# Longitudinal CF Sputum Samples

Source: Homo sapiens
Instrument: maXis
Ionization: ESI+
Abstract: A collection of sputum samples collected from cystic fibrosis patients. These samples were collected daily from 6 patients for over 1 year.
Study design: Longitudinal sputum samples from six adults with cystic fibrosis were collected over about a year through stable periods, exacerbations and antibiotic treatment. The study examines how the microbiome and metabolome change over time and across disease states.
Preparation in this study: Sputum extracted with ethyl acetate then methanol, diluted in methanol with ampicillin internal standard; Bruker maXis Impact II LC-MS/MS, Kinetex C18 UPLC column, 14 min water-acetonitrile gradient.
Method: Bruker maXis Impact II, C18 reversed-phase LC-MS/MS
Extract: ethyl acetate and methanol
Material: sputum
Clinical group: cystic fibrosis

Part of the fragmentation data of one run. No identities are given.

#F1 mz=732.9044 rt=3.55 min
- ≤ 5 %: 277.095, 343.241, 344.181, 416.281, 555.355, 562.330, 566.340, 569.228, 579.033, 637.246, 699.989, 703.655, 726.310, 729.417, 729.861, 730.354, 730.924, 731.361
- 5–25 %: 215.138, 258.148, 371.234
- > 25 %: 732.904

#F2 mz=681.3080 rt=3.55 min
- 5–25 %: 143.117, 217.088, 235.093, 245.078, 250.128, 273.160, 278.145, 328.109, 364.132, 393.146, 419.222, 534.251, 562.244, 678.294, 681.310
- > 25 %: 120.082, 249.120, 277.117, 318.178, 392.144, 447.224, 511.204

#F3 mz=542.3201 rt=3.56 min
- 5–25 %: 185.094, 186.092, 188.071, 215.137, 229.150, 243.134, 250.127, 268.135, 299.170, 334.139, 361.151, 381.158, 396.175, 438.742, 525.231
- > 25 %: 120.082, 166.087, 249.123, 267.134, 277.118, 360.153, 378.165

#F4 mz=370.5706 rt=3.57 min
- 5–25 %: 112.091, 127.088, 147.112, 183.149, 186.125, 187.072, 211.144, 226.174, 253.165, 256.128, 300.153, 356.284
- > 25 %: 86.100, 129.106, 155.082, 157.110, 225.174, 242.196, 269.206, 270.189, 284.122, 355.279

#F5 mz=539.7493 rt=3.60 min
- 5–25 %: 129.103, 136.077, 155.089, 159.091, 183.148, 189.072, 206.100, 211.149, 229.157, 243.133, 263.139, 267.124, 293.112, 295.162, 345.166, 363.183, 415.225, 537.213
- > 25 %: 188.070, 205.094, 215.139, 235.118

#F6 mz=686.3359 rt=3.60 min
- 5–25 %: 267.122, 286.173, 295.108, 328.128, 346.145, 424.157, 430.227, 459.228, 514.210, 523.089, 556.283, 588.290, 680.353, 680.664, 683.324, 683.552
- > 25 %: 229.158, 327.130, 345.142, 440.211, 458.221, 684.368

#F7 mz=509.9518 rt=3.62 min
- 5–25 %: 166.084, 185.167, 229.120, 230.076, 231.110, 246.177, 277.115, 279.169, 295.128, 356.227, 504.615
- > 25 %: 86.101, 120.081, 129.105, 159.092, 173.131, 186.124, 201.125, 215.139, 226.117, 386.177, 509.950

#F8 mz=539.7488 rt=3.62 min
- 5–25 %: 86.101, 120.082, 187.109, 189.075, 201.126, 211.145, 215.138, 229.156, 233.114, 235.120, 243.135, 244.134, 295.165, 298.130, 299.192, 333.138, 345.170, 381.165, 415.222, 536.205
- > 25 %: 188.071, 205.098

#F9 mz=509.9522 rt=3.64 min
- 5–25 %: 84.085, 102.059, 185.164, 186.121, 203.105, 213.157, 215.135, 231.060, 231.096, 278.121, 416.271, 504.275
- > 25 %: 120.083, 129.105, 201.124, 226.117, 229.153, 277.116, 279.169, 303.199, 386.181, 509.949

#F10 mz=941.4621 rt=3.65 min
- 5–25 %: 201.120, 263.108, 298.175, 345.140, 383.266, 411.262, 503.243, 531.210, 532.208, 556.315, 574.313, 596.276, 688.618, 710.012, 803.338, 921.893, 924.455, 937.486
- > 25 %: 374.206, 741.345, 742.349, 941.463

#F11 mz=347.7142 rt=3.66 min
- 5–25 %: 86.099, 93.052, 111.084, 120.082, 126.117, 132.105, 138.066, 148.058, 155.100, 178.135, 179.138, 203.137, 224.155, 235.149, 250.161, 262.132, 345.190
- > 25 %: 110.075, 223.156, 251.150, 252.153, 344.167

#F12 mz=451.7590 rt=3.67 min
- 5–25 %: 132.103, 136.078, 167.092, 183.114, 185.056, 186.119, 199.191, 203.102, 215.138, 226.123, 235.109, 254.172, 279.156, 304.159, 339.200, 351.698, 401.242
- > 25 %: 120.080, 129.103, 173.128, 202.081, 230.078

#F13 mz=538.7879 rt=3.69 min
- 5–25 %: 86.101, 118.089, 129.104, 136.078, 137.085, 215.137, 234.166, 243.134, 244.093, 245.185, 253.166, 259.091, 262.160, 263.152, 362.210, 466.269, 475.265, 538.787
- > 25 %: 120.084, 233.164, 261.158, 474.260

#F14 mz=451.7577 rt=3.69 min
- 5–25 %: 86.102, 102.058, 120.084, 129.103, 166.089, 184.070, 185.056, 186.125, 202.079, 226.118, 229.153, 254.158, 284.122, 288.206, 298.138, 343.158, 373.233, 386.180
- > 25 %: 173.129, 201.123, 230.075, 417.243

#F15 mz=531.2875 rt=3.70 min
- 5–25 %: 120.087, 129.105, 132.105, 136.082, 141.105, 143.124, 201.120, 214.116, 227.172, 229.117, 256.092, 300.160, 302.159, 318.186, 343.166, 362.205, 399.246, 424.221, 487.961, 504.965, 531.288
- > 25 %: 215.138

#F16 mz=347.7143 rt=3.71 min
- 5–25 %: 84.048, 120.085, 132.104, 136.078, 179.137, 197.127, 207.114, 224.157, 233.138, 242.150, 250.167, 252.155, 268.180, 299.149, 302.160, 345.177
- > 25 %: 86.100, 110.074, 178.135, 223.154, 251.149, 344.167

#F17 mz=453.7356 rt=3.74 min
- 5–25 %: 143.044, 174.134, 175.119, 185.056, 249.121, 254.159, 269.123, 271.175, 288.203, 304.163, 343.162, 351.697
- > 25 %: 86.100, 120.083, 173.129, 184.073, 201.121, 202.083, 230.076, 281.115, 417.244, 451.228

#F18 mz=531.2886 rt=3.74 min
- ≤ 5 %: 201.126, 229.157, 424.225, 424.718
- 5–25 %: 120.083, 216.141, 217.140, 362.202, 531.289
- > 25 %: 215.138

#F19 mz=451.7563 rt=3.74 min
- 5–25 %: 86.099, 184.072, 213.049, 249.122, 271.175, 277.121, 288.203, 298.139, 304.162, 309.104, 343.160, 386.167, 416.194
- > 25 %: 120.083, 173.129, 185.057, 201.125, 202.082, 230.077, 281.111, 351.700, 417.243

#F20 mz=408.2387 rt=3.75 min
- 5–25 %: 129.105, 136.077, 183.152, 185.098, 197.159, 211.149, 212.155, 214.188, 237.141, 242.189, 254.158, 259.154, 272.175, 293.156, 351.701, 365.148, 381.208, 384.191, 401.223
- > 25 %: 104.057, 120.080, 326.170

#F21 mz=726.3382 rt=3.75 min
- 5–25 %: 187.108, 213.161, 214.162, 294.172, 316.110, 411.186, 477.219, 514.293, 542.235, 628.855, 637.874, 717.040, 723.028, 723.710, 724.025, 724.321, 724.365, 724.619
- > 25 %: 129.102, 185.163, 723.367, 726.338

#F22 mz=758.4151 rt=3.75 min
- 5–25 %: 185.161, 188.114, 229.154, 244.122, 278.143, 531.308, 614.835, 620.290, 638.277, 665.366, 665.863, 692.482, 747.120, 749.411, 749.962, 751.117, 755.356, 756.081, 756.391
- > 25 %: 187.109, 213.157, 288.148

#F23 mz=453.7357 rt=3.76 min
- 5–25 %: 86.100, 120.083, 174.132, 175.121, 184.072, 185.057, 201.123, 202.082, 229.155, 237.133, 271.174, 277.116, 281.112, 288.202, 302.168, 304.159, 401.226
- > 25 %: 173.129, 230.076, 254.161, 417.242, 451.229

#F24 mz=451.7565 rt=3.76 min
- 5–25 %: 120.083, 174.132, 184.073, 185.057, 201.124, 202.082, 230.078, 237.137, 254.162, 271.177, 281.114, 288.202, 302.170, 304.160, 351.700, 352.200, 373.232, 384.203, 401.229, 417.244, 449.239
- > 25 %: 173.129

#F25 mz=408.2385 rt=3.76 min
- 5–25 %: 84.084, 118.090, 120.083, 136.080, 171.071, 183.146, 197.163, 217.132, 219.085, 242.188, 254.159, 259.152, 279.178, 327.177, 339.241, 345.233, 351.698, 373.231
- > 25 %: 104.056, 129.105, 211.144, 326.169

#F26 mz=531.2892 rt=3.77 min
- ≤ 5 %: 169.095, 245.124, 357.203, 454.261, 459.225
- 5–25 %: 101.072, 120.083, 129.106, 159.093, 187.145, 216.144, 217.082, 229.155, 251.149, 263.134, 295.174, 300.167, 313.151, 342.185, 362.212, 410.227
- > 25 %: 215.138

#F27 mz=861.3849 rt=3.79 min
- ≤ 5 %: 187.068, 380.159, 452.269, 471.198, 592.666, 630.778, 631.289, 644.257, 687.015, 707.351, 806.330, 811.435, 816.844, 825.586, 835.394, 843.678, 846.293, 850.468, 859.379, 859.426, 859.881
- > 25 %: 861.385

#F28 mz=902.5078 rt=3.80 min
- 5–25 %: 202.083, 564.239, 647.283, 654.293, 800.408, 843.689, 844.181, 850.616, 857.903, 860.897, 861.374, 861.896, 868.839, 870.119, 879.118, 893.508, 898.495, 900.474, 900.526
- > 25 %: 861.130, 861.639, 902.503

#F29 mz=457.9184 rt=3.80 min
- 5–25 %: 129.104, 132.103, 185.055, 186.121, 187.142, 197.125, 200.183, 217.085, 229.156, 230.078, 243.139, 245.185, 263.135, 282.070, 303.198, 325.064, 441.295
- > 25 %: 199.180, 215.136, 227.172, 233.150, 328.220

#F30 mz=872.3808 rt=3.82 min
- ≤ 5 %: 524.197, 691.229, 839.102, 843.355, 843.622, 844.130, 860.891, 861.146, 861.380, 861.631, 861.889, 867.624, 867.679, 868.112, 868.397, 869.378, 869.626, 869.878, 870.120, 870.384, 870.623
- > 25 %: 872.381

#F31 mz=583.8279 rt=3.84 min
- > 25 %: 183.076, 189.123, 200.105, 212.103, 214.124, 215.138, 228.133, 229.154, 299.169, 317.184, 325.148, 325.185, 327.199, 385.214, 398.232, 413.211, 425.746, 453.243, 509.272, 524.278, 526.294, 527.296

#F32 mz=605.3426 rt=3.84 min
- 5–25 %: 86.102, 229.153, 230.082, 263.134, 476.206, 491.234, 532.272, 565.989, 575.659
- > 25 %: 120.081, 187.107, 215.138, 231.056, 279.128, 329.149, 471.245, 537.622, 556.776, 602.797, 603.306, 603.796, 605.342

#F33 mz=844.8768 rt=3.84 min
- 5–25 %: 844.877
- > 25 %: 843.122, 843.375

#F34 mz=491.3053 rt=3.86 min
- 5–25 %: 157.134, 159.094, 200.138, 211.141, 215.140, 264.142, 275.112, 300.155, 397.204, 422.670, 482.297
- > 25 %: 86.102, 102.055, 132.104, 155.082, 171.115, 203.140, 263.138, 284.126, 325.725, 383.276, 468.366

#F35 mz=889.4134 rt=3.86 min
- 5–25 %: 244.127, 445.183, 449.241, 642.799, 659.325, 660.352, 749.105, 759.376, 844.627, 844.683, 844.859, 853.876, 861.103, 885.880, 886.496, 889.402
- > 25 %: 843.120, 843.369, 843.629, 843.880, 844.130, 844.379

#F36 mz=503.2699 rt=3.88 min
- 5–25 %: 229.156, 258.145, 277.115, 298.142, 308.193, 343.161, 495.266
- > 25 %: 86.101, 169.097, 186.124, 197.089, 201.121, 214.116, 230.077, 288.205, 312.118, 329.143, 379.196, 397.205, 417.249, 451.227, 503.266

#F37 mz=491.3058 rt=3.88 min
- 5–25 %: 102.059, 155.081, 197.126, 201.126, 235.107, 256.126, 263.138, 285.128, 297.206, 355.276, 366.250, 369.212, 451.333, 468.242
- > 25 %: 86.100, 203.139, 284.123, 383.271, 397.208, 468.365, 469.370, 486.251

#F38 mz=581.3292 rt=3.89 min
- 5–25 %: 129.104, 203.139, 226.120, 233.148, 284.124, 299.206, 386.181, 398.272, 486.254, 496.357, 503.941, 517.337, 528.638, 537.962, 547.784, 548.282, 556.779, 575.318, 575.651, 575.990, 579.757
- > 25 %: 581.327

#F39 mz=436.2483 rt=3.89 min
- 5–25 %: 84.084, 86.099, 110.074, 115.091, 119.055, 121.083, 136.075, 143.123, 157.099, 183.147, 187.144, 209.093, 215.141, 226.117, 243.157, 285.193, 314.196
- > 25 %: 120.083, 129.104, 186.123, 271.149, 386.176

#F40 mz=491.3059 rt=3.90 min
- 5–25 %: 155.081, 197.127, 225.173, 253.163, 285.126, 351.202, 355.279, 356.287, 390.241, 397.201, 451.337, 469.369, 479.327
- > 25 %: 86.100, 102.058, 203.139, 256.129, 284.123, 366.251, 383.274, 468.361, 486.252

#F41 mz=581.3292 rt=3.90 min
- 5–25 %: 120.083, 129.105, 203.137, 226.119, 229.149, 233.148, 284.125, 390.238, 390.745, 398.269, 446.784, 486.254, 498.290, 517.333, 537.631, 547.784, 556.787, 557.280, 575.987, 579.763
- > 25 %: 496.360, 581.329

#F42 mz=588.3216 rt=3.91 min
- 5–25 %: 201.122, 215.135, 226.116, 227.171, 229.154, 231.101, 234.167, 327.210, 343.160, 344.187, 357.177, 386.180, 460.257, 494.267, 545.331, 574.333, 575.315, 588.320
- > 25 %: 120.083, 233.164, 261.158, 573.331

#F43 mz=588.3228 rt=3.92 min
- 5–25 %: 86.101, 215.140, 227.178, 229.159, 231.097, 234.168, 243.130, 244.092, 262.162, 357.176, 390.201, 456.242, 458.246, 545.338, 574.331, 575.323
- > 25 %: 120.083, 233.164, 261.159, 460.246, 573.332, 588.327

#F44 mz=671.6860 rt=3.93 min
- 5–25 %: 86.099, 120.085, 136.077, 215.137, 227.177, 229.157, 264.141, 318.126, 323.173, 340.188, 358.274, 458.263, 526.278, 585.299, 669.317, 669.427, 669.505, 670.103
- > 25 %: 263.138, 431.211, 457.266, 544.289

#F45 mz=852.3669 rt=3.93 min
- 5–25 %: 216.093, 471.279, 476.252, 702.900, 720.391, 721.542, 790.077, 803.333, 807.220, 839.486, 843.131, 843.656, 844.106, 845.384, 846.379, 847.092, 848.103, 848.627, 849.429, 849.819, 849.942
- > 25 %: 852.363

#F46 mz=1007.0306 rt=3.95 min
- 5–25 %: 295.146, 603.258, 639.467, 806.942, 832.928, 843.369, 846.415, 864.254, 890.270, 890.851, 898.234, 901.389, 904.556, 930.765, 935.774, 970.822, 971.652, 1004.526, 1004.613, 1004.984, 1005.524
- > 25 %: 1007.032

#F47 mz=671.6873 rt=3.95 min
- 5–25 %: 120.085, 136.081, 215.140, 229.155, 245.184, 264.143, 323.172, 403.226, 413.199, 439.251, 457.263, 516.304, 526.287, 580.255, 585.302, 657.388, 669.896
- > 25 %: 263.140, 300.115, 318.128, 431.211, 544.292

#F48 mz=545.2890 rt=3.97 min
- 5–25 %: 170.060, 171.113, 245.119, 300.155, 313.156, 318.174, 391.172, 423.740, 425.238
- > 25 %: 120.084, 132.083, 159.096, 187.089, 213.089, 216.112, 229.155, 244.109, 260.195, 276.137, 288.135, 312.154, 316.127

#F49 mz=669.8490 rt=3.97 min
- 5–25 %: 129.106, 197.166, 227.108, 251.103, 355.267, 398.237, 441.244, 457.263, 521.233, 540.251, 552.360, 578.295
- > 25 %: 120.083, 166.087, 263.139, 264.141, 313.151, 314.154, 539.248, 587.316, 587.806, 669.847

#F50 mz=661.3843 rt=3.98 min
- 5–25 %: 86.099, 143.118, 188.140, 216.143, 247.144, 248.137, 446.242
- > 25 %: 101.075, 120.084, 167.086, 171.116, 185.091, 215.140, 219.150, 231.168, 245.128, 280.167, 299.172, 300.172, 362.206, 415.253, 416.256

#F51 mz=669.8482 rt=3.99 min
- 5–25 %: 159.096, 187.070, 227.103, 229.154, 300.156, 344.187, 355.277, 374.165, 440.248, 441.283, 456.315, 667.836
- > 25 %: 120.082, 166.087, 263.137, 264.144, 313.151, 513.765, 539.243, 587.305, 587.810, 669.847

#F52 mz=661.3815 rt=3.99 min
- 5–25 %: 86.101, 101.074, 120.087, 143.120, 165.057, 167.084, 171.112, 185.092, 219.148, 231.166, 247.140, 248.140, 280.162, 298.174, 300.174, 362.206, 415.252, 416.262, 446.237, 447.244
- > 25 %: 215.139, 299.170

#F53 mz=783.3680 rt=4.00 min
- 5–25 %: 159.093, 201.122, 205.097, 229.158, 258.107, 328.181, 370.140, 416.232, 417.246, 467.206, 489.232, 552.278, 579.278, 580.281, 765.386
- > 25 %: 183.150, 211.144, 318.181, 369.138, 415.233, 466.190, 551.279

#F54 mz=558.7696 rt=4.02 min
- 5–25 %: 120.084, 159.091, 173.127, 187.103, 215.140, 229.154, 245.184, 310.202, 314.168, 316.149, 383.240, 386.676, 459.223, 480.219, 490.763, 501.202, 511.230, 528.653, 529.589
- > 25 %: 509.234, 509.736, 558.772

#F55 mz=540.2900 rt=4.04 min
- ≤ 5 %: 129.102, 257.133, 297.187
- 5–25 %: 86.099, 120.083, 136.079, 212.102, 229.121, 229.153, 243.127, 263.138, 277.116, 278.152, 297.156, 325.149, 368.188, 453.244, 531.284, 538.323, 540.292
- > 25 %: 173.129, 201.124

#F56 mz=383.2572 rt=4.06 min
- 5–25 %: 97.067, 110.072, 113.063, 115.077, 125.098, 128.109, 158.154, 174.066, 174.149, 186.146, 191.075, 233.163, 295.200, 300.218, 301.216, 304.716, 305.214, 318.216, 341.263, 346.226
- > 25 %: 83.053, 304.208

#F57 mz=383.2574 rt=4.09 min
- 5–25 %: 83.055, 84.056, 86.105, 112.094, 113.060, 116.110, 122.105, 156.187, 158.154, 166.086, 174.116, 174.156, 183.132, 186.150, 238.184, 297.903, 304.714, 305.209, 340.249, 347.223, 351.845
- > 25 %: 304.210

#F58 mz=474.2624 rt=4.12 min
- 5–25 %: 86.105, 115.090, 130.092, 197.104, 201.123, 229.119, 254.169, 279.097, 391.234, 426.325, 439.255
- > 25 %: 129.105, 136.076, 147.114, 200.138, 249.157, 251.100, 253.167, 270.189, 278.151, 313.233, 378.199

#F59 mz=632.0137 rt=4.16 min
- 5–25 %: 129.106, 143.123, 147.116, 159.095, 201.122, 203.139, 229.154, 246.075, 253.167, 263.103, 263.136, 274.119, 297.126, 298.141, 429.219, 481.672, 589.324, 604.052, 612.650, 629.813, 630.296
- > 25 %: 632.010

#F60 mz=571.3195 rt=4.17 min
- 5–25 %: 136.076, 143.122, 145.064, 183.150, 185.168, 199.182, 215.143, 227.176, 242.184, 249.158, 259.145, 265.114, 278.151, 293.107, 343.230, 362.202, 371.232, 571.315
- > 25 %: 86.102, 129.104, 258.143, 265.154

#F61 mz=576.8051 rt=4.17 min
- 5–25 %: 214.120, 220.149, 229.157, 248.147, 288.205, 300.155, 334.136, 361.181, 362.204, 417.241, 445.227, 476.211, 477.207, 503.265, 565.318, 568.794, 569.302
- > 25 %: 120.083, 219.150, 247.143, 564.316, 576.804

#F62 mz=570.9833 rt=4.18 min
- 5–25 %: 130.112, 166.087, 213.154, 215.139, 227.175, 229.157, 230.147, 242.190, 259.152, 277.155, 343.227, 362.207, 524.805
- > 25 %: 86.102, 129.104, 136.077, 199.178, 249.161, 258.143, 265.151, 293.115, 340.258

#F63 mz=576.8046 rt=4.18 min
- 5–25 %: 185.127, 201.128, 217.097, 217.133, 230.077, 248.148, 288.217, 300.158, 329.137, 343.161, 361.186, 362.202, 453.733, 476.231, 503.255, 511.754, 565.317
- > 25 %: 120.083, 219.148, 247.146, 564.311, 576.800
